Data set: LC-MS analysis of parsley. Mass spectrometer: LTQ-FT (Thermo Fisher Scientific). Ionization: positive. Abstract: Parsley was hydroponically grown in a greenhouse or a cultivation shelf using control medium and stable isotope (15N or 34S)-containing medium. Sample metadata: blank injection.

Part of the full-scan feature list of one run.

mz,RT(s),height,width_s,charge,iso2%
552.931,5890,9.2e3,15,-,-
341.250,5890,7.8e3,20,-,-
746.563,5890,7.5e3,86,-,-
1121.859,5890,7.1e3,19,-,-
564.277,5890,5.5e3,44,-,-
502.636,5892,2.0e4,47,-,-
789.843,5892,1.8e4,74,-,-
253.086,5892,1.6e4,62,-,-
425.313,5892,8.8e3,30,-,-
371.227,5892,6.9e3,36,-,-
198.185,5892,6.1e3,12,-,-
283.282,5892,5.4e3,29,-,-
628.195,5894,6.0e3,80,-,-
675.599,5894,5.4e3,23,-,-
644.591,5896,1.7e4,10,-,-
561.397,5896,1.4e4,30,-,-
527.428,5896,7.4e3,103,-,-
953.839,5898,1.1e4,28,-,-
717.534,5898,6.9e3,38,-,-
527.073,5898,6.7e3,26,-,-
519.963,5898,6.4e3,95,-,-
703.212,5898,6.1e3,13,-,-
1042.871,5898,5.8e3,36,-,-
327.583,5898,5.3e3,30,-,-
328.275,5900,1.9e4,34,-,-
394.928,5900,1.4e4,30,-,-
1105.758,5900,1.4e4,53,-,-
449.942,5900,5.7e3,30,-,-
688.521,5903,1.6e4,24,1,-
460.748,5903,9.8e3,15,-,-
776.231,5903,6.2e3,24,-,-
440.268,5903,5.8e3,17,-,-
789.873,5905,1.4e4,17,-,-
450.506,5905,9.8e3,59,-,-
368.612,5905,9.7e3,38,-,-
674.594,5905,8.5e3,40,-,-
749.424,5905,6.2e3,181,-,-
283.282,5905,5.6e3,26,-,-
327.596,5905,5.2e3,74,-,-
369.170,5907,1.1e4,14,-,-
609.532,5907,5.8e3,49,-,-
1043.875,5907,5.8e3,14,-,-
489.217,5907,5.3e3,14,-,-
984.830,5909,5.5e3,105,-,-
669.603,5909,5.4e3,24,-,-
534.285,5911,1.9e4,22,1,-
253.086,5911,1.7e4,14,-,-
566.374,5911,8.1e3,47,-,-
628.499,5911,6.9e3,21,-,-
327.201,5911,6.9e3,30,-,-
520.967,5911,6.5e3,99,-,-
527.183,5911,6.2e3,17,-,-
804.605,5911,5.9e3,74,-,-
358.368,5911,5.4e3,17,-,-
511.209,5913,1.3e4,22,-,-
517.371,5913,1.2e4,17,-,-
350.266,5913,8.7e3,26,-,-
249.112,5913,6.7e3,17,-,-
512.416,5915,1.1e4,30,-,-
526.431,5915,8.4e3,24,-,-
394.937,5918,1.5e4,34,-,-
460.755,5918,1.2e4,17,-,-
425.316,5918,1.2e4,19,-,-
371.101,5918,1.1e4,53,-,-
345.282,5918,6.0e3,31,-,-
343.266,5918,5.8e3,26,-,-
527.429,5918,5.6e3,50,-,-
502.643,5920,2.0e4,19,-,-
1105.784,5920,1.6e4,19,-,-
921.494,5920,1.4e4,47,-,-
283.282,5920,1.3e4,12,-,-
842.111,5920,5.9e3,30,-,-
950.828,5920,5.7e3,61,-,-
701.573,5920,5.3e3,15,-,-
425.323,5922,9.1e3,30,-,-
341.250,5922,8.7e3,50,-,-
328.284,5922,8.0e3,32,-,-
517.371,5922,7.1e3,15,-,-
614.372,5922,6.0e3,56,-,-
684.233,5922,5.3e3,51,-,-
789.877,5924,1.8e4,13,-,-
394.942,5924,1.4e4,11,-,-
425.325,5924,1.3e4,13,-,-
460.762,5924,1.1e4,23,-,-
702.537,5924,7.3e3,61,-,-
502.664,5924,5.7e3,11,-,-
565.608,5924,5.6e3,27,-,-
667.515,5924,5.4e3,21,-,-
663.454,5926,5.5e3,73,-,-
1382.210,5930,1.6e4,31,-,-
644.495,5930,1.3e4,17,-,-
641.553,5930,5.7e3,19,-,-
654.540,5932,8.5e3,25,-,-
614.359,5932,7.3e3,21,-,-
968.840,5932,6.4e3,47,-,-
449.942,5932,5.6e3,50,-,-
609.532,5932,5.5e3,46,-,-
614.307,5934,1.6e4,19,-,-
359.261,5934,5.7e3,29,-,-
531.387,5936,6.0e3,78,-,-
644.495,5938,1.1e4,8,-,-
614.484,5938,1.1e4,37,1,-
327.599,5938,6.8e3,48,-,-
519.962,5938,6.4e3,40,-,-
619.440,5938,5.5e3,36,-,-
502.649,5943,1.7e4,13,-,-
394.939,5943,1.2e4,19,-,-
953.844,5943,1.2e4,98,-,-
1382.174,5945,1.5e4,19,-,-
283.282,5945,1.4e4,10,-,-
426.288,5945,5.4e3,23,-,-
394.929,5947,1.5e4,34,-,-
1105.758,5947,1.2e4,19,-,-
368.599,5947,1.1e4,42,-,-
425.308,5947,1.1e4,31,-,-
355.070,5947,1.1e4,15,-,-
674.594,5947,1.0e4,35,-,-
487.360,5947,7.6e3,56,-,-
639.537,5947,6.6e3,29,-,-
458.278,5947,5.9e3,23,-,-
600.468,5949,1.3e4,25,1,-
669.602,5949,5.6e3,29,-,-
253.086,5951,1.4e4,40,-,-
445.120,5951,9.6e3,33,-,-
559.886,5951,6.1e3,42,-,-
297.082,5953,1.5e4,17,-,-
1105.737,5953,1.3e4,10,-,-
614.296,5953,1.3e4,11,-,-
328.275,5953,1.0e4,36,-,-
368.593,5953,1.0e4,13,-,-
552.867,5953,9.9e3,15,-,-
425.298,5953,9.5e3,17,-,-
264.090,5953,9.3e3,23,-,-
605.424,5953,9.1e3,21,-,-
502.611,5953,8.2e3,6,-,-
460.736,5953,8.1e3,13,-,-
963.534,5953,7.7e3,291,-,-
223.064,5953,7.2e3,17,-,-
394.922,5955,1.4e4,31,-,-
921.458,5955,1.2e4,10,-,-
566.374,5955,1.0e4,48,-,-
310.310,5955,8.2e3,44,-,-
520.841,5955,6.5e3,21,-,-
425.290,5955,6.0e3,19,-,-
223.063,5955,5.2e3,38,-,-
668.597,5957,1.1e4,36,-,-
322.078,5957,1.1e4,17,-,-
949.827,5957,7.9e3,57,1,-
706.583,5957,6.8e3,74,-,-
1382.186,5959,1.6e4,14,-,-
463.131,5959,1.3e4,23,-,-
368.604,5959,1.1e4,23,-,-
425.311,5959,1.0e4,19,-,-
355.070,5959,7.1e3,21,-,-
372.101,5959,6.9e3,23,-,-
520.967,5959,6.1e3,38,-,-
552.920,5959,5.8e3,21,-,-
502.634,5961,1.9e4,12,-,-
789.840,5961,1.9e4,25,-,-
746.562,5961,9.4e3,35,-,-
1122.142,5963,8.0e3,17,-,-
322.078,5963,7.8e3,8,-,-
341.250,5963,7.4e3,19,-,-
564.278,5963,6.4e3,12,-,-
460.748,5966,1.3e4,56,-,-
939.868,5966,6.0e3,78,-,-
394.933,5968,1.3e4,17,-,-
669.602,5968,6.8e3,42,-,-
502.619,5970,1.9e4,15,-,-
394.913,5970,1.1e4,15,-,-
394.922,5970,8.8e3,13,-,-
502.639,5972,2.0e4,25,-,-
283.282,5972,1.3e4,46,-,-
694.635,5972,7.6e3,44,-,-
539.415,5972,5.9e3,19,-,-
501.015,5972,5.5e3,31,-,-
556.442,5976,1.6e4,15,-,-
328.284,5976,1.4e4,34,-,-
310.310,5976,1.3e4,23,-,-
561.397,5976,8.3e3,25,-,-
1038.858,5976,5.4e3,17,-,-
502.644,5980,2.0e4,17,-,-
394.936,5980,1.6e4,15,-,-
425.315,5980,1.1e4,21,-,-
668.599,5980,1.1e4,40,-,-
674.594,5980,1.1e4,15,-,-
1251.151,5982,1.2e4,42,-,-
654.576,5982,1.1e4,61,-,-
645.594,5982,9.0e3,65,-,-
426.288,5982,6.8e3,23,-,-
502.655,5984,1.8e4,19,-,-
394.943,5984,1.5e4,19,-,-
425.323,5984,8.6e3,27,-,-
614.367,5984,6.0e3,15,-,-
656.553,5984,5.5e3,101,-,-
713.575,5984,5.3e3,36,-,-
327.603,5986,6.3e3,19,-,-
639.540,5986,5.2e3,34,-,-
310.310,5988,9.8e3,23,-,-
565.567,5988,9.3e3,109,-,-
